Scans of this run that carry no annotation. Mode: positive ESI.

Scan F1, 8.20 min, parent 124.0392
123.056 112
123.112 37
124.004 45
124.038 999
124.086 402

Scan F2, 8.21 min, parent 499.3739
81.071 20
155.011 24
173.020 21
184.067 15
191.105 24
247.056 16
327.287 369
328.289 64
331.258 28
463.279 31
481.289 35
496.368 33
497.358 110
499.374 999

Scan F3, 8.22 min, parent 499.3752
173.020 9
175.111 10
184.077 10
191.104 27
194.127 10
247.056 11
327.287 154
328.291 32
331.258 28
332.262 9
481.370 9
497.278 10
497.360 72
499.375 999

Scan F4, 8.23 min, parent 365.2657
143.083 64
151.122 195
152.126 49
240.166 44
262.168 47
320.136 59
326.160 46
345.329 211
347.218 44
347.289 68
347.339 156
363.253 408
363.332 184
365.262 999

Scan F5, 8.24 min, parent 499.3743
155.008 9
163.146 8
177.163 10
191.102 20
327.288 165
328.295 30
331.259 34
332.259 12
463.276 12
481.288 10
482.372 9
497.284 11
497.360 67
499.374 999

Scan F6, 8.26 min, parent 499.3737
126.021 15
191.100 19
327.286 179
328.296 37
331.257 50
388.257 12
406.250 14
463.273 14
481.302 18
496.326 14
496.373 12
497.311 29
497.356 115
499.374 999

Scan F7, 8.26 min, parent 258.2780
83.088 103
85.102 64
97.101 76
107.087 70
114.095 88
133.099 70
165.091 85
174.137 73
198.081 106
205.986 70
228.134 73
234.127 91
256.287 130
258.277 999

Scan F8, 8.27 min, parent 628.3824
122.058 237
152.068 289
188.090 541
206.100 110
220.037 199
544.337 592
545.345 149
546.353 232
547.352 86
592.361 424
594.376 90
610.367 255
612.385 102
628.380 999

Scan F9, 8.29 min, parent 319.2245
100.989 55
109.100 55
112.030 53
144.020 67
146.097 49
180.062 71
235.086 49
277.336 83
302.122 69
303.184 77
305.843 55
317.143 63
317.210 61
319.221 999

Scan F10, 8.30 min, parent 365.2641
137.131 25
149.108 75
158.945 38
317.245 25
322.214 25
329.253 30
345.325 93
346.321 31
347.341 81
351.830 31
363.206 48
363.248 756
363.334 221
365.262 999

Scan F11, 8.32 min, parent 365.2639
95.049 23
121.103 21
149.107 60
191.180 20
215.139 20
220.107 28
303.186 35
309.249 23
322.220 37
345.328 70
363.185 23
363.248 537
363.333 138
365.263 999

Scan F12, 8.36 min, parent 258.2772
85.101 71
111.043 53
135.115 166
149.073 92
154.945 68
157.097 39
175.095 53
199.086 53
237.142 66
246.983 58
251.120 87
256.073 42
258.279 999

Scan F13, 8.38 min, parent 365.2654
149.105 101
175.145 59
196.108 64
246.826 32
315.703 32
323.195 33
345.258 36
345.326 103
346.225 68
346.704 36
347.255 53
363.250 842
363.337 155
365.264 999

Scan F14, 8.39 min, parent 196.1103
79.056 239
81.071 175
89.062 140
91.052 153
123.063 135
131.002 576
131.079 175
135.113 248
145.096 126
149.013 378
160.055 140
167.021 463
168.095 140
196.111 999

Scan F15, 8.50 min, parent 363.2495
91.054 19
107.083 19
131.078 24
149.108 29
149.144 19
155.057 20
195.126 40
321.211 20
327.229 20
335.186 20
343.259 19
361.267 24
361.318 19
363.248 999

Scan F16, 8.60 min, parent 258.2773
84.090 69
97.100 160
109.100 58
121.031 77
131.085 61
173.128 74
177.136 63
197.191 52
201.073 55
205.090 66
205.116 61
221.916 113
236.169 80
258.278 999

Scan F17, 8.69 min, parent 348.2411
97.103 53
107.087 36
112.029 316
113.033 38
121.028 46
149.014 97
196.106 42
223.047 99
230.133 84
311.184 283
326.055 57
329.201 182
346.267 37
348.242 999

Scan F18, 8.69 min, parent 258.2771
88.066 46
129.962 63
131.083 65
141.049 70
147.105 56
155.067 70
199.134 72
203.089 52
210.965 46
236.154 115
240.265 111
245.158 48
249.164 72
258.279 999

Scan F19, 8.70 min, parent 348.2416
81.071 86
112.029 91
121.035 90
130.999 66
149.010 68
223.044 76
230.136 104
237.219 126
293.176 59
311.188 463
311.255 124
329.200 190
329.267 72
348.240 999

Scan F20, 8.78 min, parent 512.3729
149.011 33
230.134 131
293.177 51
311.188 198
329.199 103
330.201 33
341.305 34
348.241 999
348.743 428
349.244 88
368.753 36
385.223 37
510.394 49
512.370 160

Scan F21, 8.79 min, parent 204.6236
81.072 112
82.983 42
83.086 45
112.990 71
121.099 78
123.115 72
131.001 397
134.993 59
135.116 132
149.010 565
167.023 355
184.122 70
193.117 999
202.122 340

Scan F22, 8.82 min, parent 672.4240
220.036 169
230.134 122
268.059 86
293.177 83
304.080 136
311.188 205
329.197 119
345.240 64
348.241 999
348.744 380
349.244 72
512.373 637
512.874 311
672.425 167

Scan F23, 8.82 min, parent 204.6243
81.070 47
83.088 53
95.083 35
109.101 85
112.991 39
131.001 235
135.118 58
148.983 34
149.012 300
167.020 185
184.111 66
185.032 36
193.115 999
202.119 183

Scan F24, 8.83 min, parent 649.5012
155.010 18
259.170 15
319.224 28
321.238 999
322.245 219
322.266 215
323.265 51
351.248 172
352.240 19
512.857 20
646.399 40
646.487 17
647.401 45
647.446 34

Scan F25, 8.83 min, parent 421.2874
109.103 49
155.009 140
183.039 109
185.044 30
191.113 26
258.885 26
351.251 56
359.299 27
401.333 35
403.312 32
405.340 40
419.281 48
419.347 45
421.292 999

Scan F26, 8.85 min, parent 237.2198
81.073 110
97.102 121
109.101 77
121.100 110
122.937 52
123.113 58
137.094 80
137.133 140
153.122 85
177.127 72
194.131 61
219.217 69
220.203 85
237.222 999

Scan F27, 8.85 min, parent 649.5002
319.222 36
321.238 999
322.172 15
322.246 186
322.265 202
323.258 22
351.248 196
352.254 53
353.266 39
646.398 31
646.434 32
647.363 18
647.443 50
649.494 16

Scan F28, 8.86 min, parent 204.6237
81.073 52
84.086 80
95.084 149
111.118 112
112.990 60
123.118 75
131.000 531
137.132 49
149.011 522
167.024 432
184.106 162
193.115 999
195.111 51
202.124 194

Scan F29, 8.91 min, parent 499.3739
95.087 22
167.104 24
240.104 22
275.206 25
324.330 24
356.327 22
479.345 24
480.305 27
496.284 48
496.347 52
497.293 120
497.358 430
497.830 30
499.373 999

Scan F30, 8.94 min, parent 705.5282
184.073 21
351.249 639
352.254 140
353.255 21
361.250 74
361.750 47
362.249 29
374.259 38
377.265 999
378.269 248
379.273 22
525.890 39
538.892 28
539.396 21

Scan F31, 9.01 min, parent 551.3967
112.029 68
131.000 48
149.011 51
197.119 99
206.123 109
243.143 87
263.234 33
319.191 58
337.203 196
374.256 999
374.760 376
375.260 104
549.367 36
551.394 86

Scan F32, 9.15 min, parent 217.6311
81.070 44
96.091 48
107.086 57
121.023 60
125.099 57
131.001 460
137.133 80
149.011 500
161.134 60
167.021 191
196.841 51
197.118 891
206.123 999
207.126 85

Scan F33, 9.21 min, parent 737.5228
263.236 323
335.164 482
377.265 575
378.269 999
379.271 742
382.242 527
382.747 245
383.243 559
383.743 234
409.201 382
559.383 344
560.387 310
560.884 250
734.510 295

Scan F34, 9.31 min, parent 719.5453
337.202 63
365.264 230
366.270 72
367.268 40
368.257 181
368.760 62
374.258 241
374.759 112
377.264 999
378.270 197
545.398 185
545.899 132
551.398 96
551.896 71

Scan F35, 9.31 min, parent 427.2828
97.071 52
123.100 55
123.115 55
165.089 147
166.056 55
248.139 121
374.754 99
389.358 67
407.350 119
412.343 75
424.312 60
425.317 213
425.373 122
427.284 999

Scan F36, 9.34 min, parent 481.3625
147.115 45
179.073 75
197.095 60
229.189 46
258.156 63
260.141 57
329.249 50
462.363 65
478.324 51
479.266 53
479.310 100
479.352 155
479.418 45
481.363 999

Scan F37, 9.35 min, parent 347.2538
165.019 33
219.197 39
223.049 39
231.142 35
231.180 36
249.120 38
293.249 37
302.249 33
306.243 38
331.215 52
345.237 107
345.270 48
345.323 45
347.254 999

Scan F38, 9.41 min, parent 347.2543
112.028 131
124.121 29
131.003 46
149.011 44
223.046 95
231.141 61
239.234 57
240.150 33
313.208 66
313.270 98
331.213 100
331.289 35
345.236 27
347.254 999

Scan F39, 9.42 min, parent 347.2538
85.097 11
112.028 61
131.001 12
223.047 27
231.140 23
239.234 27
313.210 17
313.271 44
327.251 15
331.211 48
331.280 13
332.220 11
345.267 14
347.253 999

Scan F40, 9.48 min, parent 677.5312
231.140 13
331.216 11
347.254 999
348.258 231
349.268 115
350.263 49
351.254 18
351.282 11
353.264 213
354.269 15
377.264 12
515.397 39
515.901 17
675.476 25

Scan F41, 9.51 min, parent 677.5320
231.140 66
313.202 38
331.214 80
347.254 999
348.259 178
349.267 94
350.256 332
350.759 146
351.256 44
353.263 649
354.269 35
515.396 301
515.898 134
516.402 42

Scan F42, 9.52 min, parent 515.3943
112.029 69
131.000 43
223.047 82
231.141 181
295.195 60
313.203 123
331.215 125
350.257 999
350.759 323
351.262 73
359.259 45
387.238 83
513.341 83
515.394 248

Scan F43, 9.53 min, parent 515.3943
131.000 47
231.141 163
240.147 49
295.193 46
313.202 71
331.214 222
350.256 999
350.758 408
351.259 107
359.261 46
387.239 57
513.312 48
513.348 68
515.393 224

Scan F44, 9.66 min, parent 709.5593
231.140 23
353.265 999
354.268 210
355.264 21
363.264 72
363.765 25
376.272 26
376.774 16
379.281 900
380.285 170
381.282 22
528.402 18
541.411 32
541.912 15

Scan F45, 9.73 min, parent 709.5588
349.268 14
350.269 16
353.265 828
354.268 166
355.273 17
363.265 22
376.274 12
379.280 999
380.284 228
381.282 25
528.404 18

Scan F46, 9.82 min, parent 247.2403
81.073 141
95.052 59
95.086 173
107.087 59
109.102 72
121.081 54
121.100 95
135.113 219
148.089 67
149.130 132
165.164 87
177.166 59
197.107 72
247.238 999

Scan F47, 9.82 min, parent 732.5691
339.219 24
376.272 105
376.775 49
377.277 14
379.281 999
380.284 187
381.289 14
554.422 71
554.922 57
555.423 21

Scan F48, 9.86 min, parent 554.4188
149.012 38
223.047 22
244.150 136
321.207 66
322.213 22
339.219 212
340.221 55
357.228 88
376.271 999
376.775 472
377.276 120
377.776 21
395.248 35
554.420 247

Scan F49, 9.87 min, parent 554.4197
112.029 35
131.002 61
149.011 34
207.131 57
223.048 46
244.150 136
321.211 97
339.219 271
340.221 72
357.230 87
376.273 999
376.775 376
377.276 99
554.423 226

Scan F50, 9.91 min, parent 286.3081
83.088 87
85.102 102
129.069 47
151.149 77
190.217 55
201.161 60
215.100 65
217.118 52
286.305 999

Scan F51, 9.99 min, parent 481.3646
123.053 25
132.106 34
147.066 23
175.149 24
183.042 30
205.155 23
255.176 22
447.332 23
463.336 24
464.394 27
478.400 28
479.273 103
479.336 96
481.364 999

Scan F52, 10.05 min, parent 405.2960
171.136 101
197.133 14
241.176 15
249.223 15
265.246 21
359.302 36
376.270 23
383.765 14
385.254 23
385.752 25
386.758 15
403.278 18
403.296 18
405.297 999

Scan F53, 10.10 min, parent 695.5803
339.220 15
339.285 803
340.288 163
341.287 23
356.274 34
379.280 999
380.283 159
381.283 28
383.254 14
534.422 39
534.928 17
692.473 23
693.452 19
693.568 16

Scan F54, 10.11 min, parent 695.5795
184.081 21
339.285 824
340.289 149
341.294 23
356.272 47
379.281 999
380.283 249
381.286 51
383.309 31
385.195 23
534.420 37
692.472 34
693.472 38
693.571 25

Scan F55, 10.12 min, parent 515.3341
191.106 67
205.159 69
224.148 92
234.085 368
235.092 87
336.276 103
336.780 81
356.275 352
356.783 187
480.284 66
512.338 170
513.266 79
513.319 992
513.350 999

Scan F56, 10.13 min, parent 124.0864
78.034 183
124.085 999

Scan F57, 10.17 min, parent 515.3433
163.075 36
191.100 44
234.084 67
235.093 29
251.201 29
303.229 49
320.241 37
336.774 30
356.271 33
495.391 28
497.348 43
512.341 114
513.353 705
515.336 999

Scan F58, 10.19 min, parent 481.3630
139.146 30
175.147 34
177.162 28
189.162 27
234.084 39
305.243 47
401.366 37
460.385 28
463.341 30
465.369 28
478.388 51
479.275 133
479.332 132
481.365 999

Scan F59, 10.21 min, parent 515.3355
126.022 19
189.121 17
191.101 26
234.088 34
239.231 17
290.187 45
302.221 17
303.229 32
480.283 17
495.342 32
497.357 44
512.346 77
513.353 729
515.336 999

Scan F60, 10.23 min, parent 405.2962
81.071 16
120.081 280
123.112 15
131.043 17
166.085 434
167.089 52
239.231 25
301.211 23
386.342 16
387.303 19
388.276 17
403.280 46
403.323 24
405.295 999

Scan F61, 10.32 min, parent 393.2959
145.019 21
202.099 23
217.192 22
274.208 21
349.187 53
351.226 24
351.283 162
354.183 28
367.195 33
369.190 22
370.209 27
391.275 66
391.317 78
393.295 999

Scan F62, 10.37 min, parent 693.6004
339.286 55
351.285 999
352.289 213
353.293 32
363.285 90
364.294 25
365.301 549
366.305 129
367.309 11
375.286 17
379.277 22
690.451 10
690.497 11
691.482 16

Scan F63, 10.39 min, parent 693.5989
339.285 120
340.284 15
349.270 18
351.285 999
352.288 228
353.291 50
363.284 101
364.283 17
365.301 577
366.305 130
379.278 15
381.301 18
691.466 28
691.510 38

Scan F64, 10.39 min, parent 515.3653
175.072 25
191.104 26
234.084 78
235.089 27
248.131 22
317.206 29
318.218 23
480.282 33
495.344 41
497.355 47
499.377 28
512.346 64
513.353 866
515.359 999

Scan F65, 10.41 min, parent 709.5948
339.284 13
349.277 14
351.285 999
352.290 226
353.260 11
353.292 24
365.302 137
366.305 50
377.266 11
379.281 30
381.300 44
393.294 18
707.446 32
707.965 15

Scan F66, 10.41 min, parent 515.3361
135.081 26
175.074 27
234.083 48
290.185 39
318.219 26
480.270 29
497.359 67
498.359 34
499.377 64
501.383 45
512.290 37
512.343 78
513.353 999
515.339 938

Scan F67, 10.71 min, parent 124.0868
88.021 38
124.087 999

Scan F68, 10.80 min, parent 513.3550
126.025 63
142.024 26
171.118 31
231.144 36
290.181 38
321.317 27
412.320 30
459.273 31
480.268 33
499.368 41
510.333 35
511.339 185
511.399 41
513.353 999

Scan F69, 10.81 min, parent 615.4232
95.089 27
179.100 32
237.193 29
286.306 27
305.246 45
331.220 36
377.268 38
445.320 29
571.434 29
597.440 42
612.440 83
612.499 27
613.440 345
615.428 999

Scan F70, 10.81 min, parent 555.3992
173.095 24
237.179 32
245.163 26
251.200 33
265.270 26
275.153 30
374.789 25
377.331 31
411.322 28
499.352 25
500.343 24
540.389 28
553.386 273
555.402 999

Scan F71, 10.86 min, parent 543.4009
118.085 34
191.105 35
192.110 41
217.081 36
243.166 38
317.205 40
318.209 41
402.327 46
523.375 70
525.394 113
540.350 147
540.362 167
541.386 999
543.400 814

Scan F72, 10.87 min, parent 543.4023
217.118 63
262.156 77
263.159 48
318.211 44
320.220 61
330.243 46
347.237 51
523.376 69
525.390 65
540.341 146
540.375 181
540.478 54
541.384 999
543.405 912

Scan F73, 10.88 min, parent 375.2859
113.108 52
132.099 64
137.094 46
180.106 44
193.116 44
218.037 50
284.200 77
303.703 54
306.886 46
312.201 42
328.264 44
344.979 60
373.298 83
375.285 999

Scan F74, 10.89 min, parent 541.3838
189.124 52
248.142 57
264.151 36
283.283 47
290.184 44
504.411 33
523.383 72
525.390 35
538.307 43
538.353 58
538.510 44
539.330 594
539.361 507
541.385 999

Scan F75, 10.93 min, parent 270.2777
83.087 21
84.081 42
118.881 22
148.082 28
153.163 36
155.976 21
161.985 36
163.963 23
202.162 35
212.979 49
216.126 36
228.222 26
237.193 35
270.275 999

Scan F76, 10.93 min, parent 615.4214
161.086 39
175.100 38
216.135 73
263.170 32
331.222 75
377.276 49
456.268 32
513.328 36
571.428 56
601.493 35
612.366 35
612.427 108
613.441 280
615.423 999

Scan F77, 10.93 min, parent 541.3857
163.071 49
234.085 65
234.120 41
262.150 67
269.216 38
459.389 37
484.267 35
503.410 35
538.514 56
539.244 52
539.333 999
539.416 58
539.518 37
541.387 874

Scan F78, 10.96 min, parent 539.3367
234.083 33
282.277 42
298.264 24
318.219 26
503.403 45
504.412 26
519.414 24
521.428 31
525.396 30
536.391 44
537.306 30
537.369 69
537.532 28
539.333 999

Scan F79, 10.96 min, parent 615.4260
175.101 44
176.109 47
216.139 54
231.142 35
285.029 33
318.217 39
326.227 34
331.217 61
561.413 35
597.456 38
612.429 150
613.376 90
613.441 331
615.424 999

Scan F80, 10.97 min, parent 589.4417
161.129 59
235.125 80
247.241 55
291.202 70
299.135 48
459.342 77
540.376 50
569.330 54
571.429 53
586.418 263
586.505 78
587.428 999
587.506 76
589.436 617

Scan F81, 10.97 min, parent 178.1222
119.051 279
137.083 119
139.011 52
153.939 64
178.120 999

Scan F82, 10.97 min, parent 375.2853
98.069 46
151.110 50
159.077 48
161.091 64
217.089 50
217.155 71
221.043 75
251.237 57
263.984 84
265.103 52
284.267 50
332.280 52
349.299 50
375.284 999

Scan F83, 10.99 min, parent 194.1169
135.042 100
194.116 999

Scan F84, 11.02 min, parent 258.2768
85.102 89
154.024 82
175.068 66
211.096 60
212.103 76
234.879 79
239.261 51
241.099 183
258.276 999

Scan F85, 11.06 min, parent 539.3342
175.067 22
176.074 23
191.099 27
234.084 128
260.138 21
280.266 33
318.219 26
499.280 40
500.293 28
519.406 59
536.394 42
537.359 43
537.424 31
539.333 999

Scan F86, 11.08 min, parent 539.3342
147.117 26
191.102 56
233.089 34
234.085 205
235.086 30
247.123 23
260.136 33
290.186 29
503.407 59
519.408 27
537.347 34
537.414 60
537.532 50
539.334 999

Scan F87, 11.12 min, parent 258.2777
83.087 51
139.990 33
212.101 53
212.901 53
218.141 45
241.142 45
253.900 41
256.236 35
258.276 999

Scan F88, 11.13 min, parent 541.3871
175.072 29
234.086 185
235.089 50
260.135 25
317.206 24
319.216 23
373.296 39
499.284 58
525.400 25
528.412 28
538.380 33
538.519 38
539.332 723
541.385 999

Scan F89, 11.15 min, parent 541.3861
107.086 19
163.074 20
180.076 20
191.105 24
219.099 23
233.070 25
234.085 117
235.090 39
347.253 18
348.275 19
500.287 29
527.389 20
539.330 417
541.383 999

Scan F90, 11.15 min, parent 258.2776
115.966 93
140.982 86
145.105 109
147.076 86
211.098 51
229.145 61
240.108 93
256.268 77
258.276 999

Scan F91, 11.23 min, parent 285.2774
83.048 263
84.083 315
85.102 999
97.104 210
133.098 315
187.172 329
192.066 184
225.251 302
227.093 315
256.135 302
283.276 289

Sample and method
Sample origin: Mus musculus
Acquired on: maXis
Preparation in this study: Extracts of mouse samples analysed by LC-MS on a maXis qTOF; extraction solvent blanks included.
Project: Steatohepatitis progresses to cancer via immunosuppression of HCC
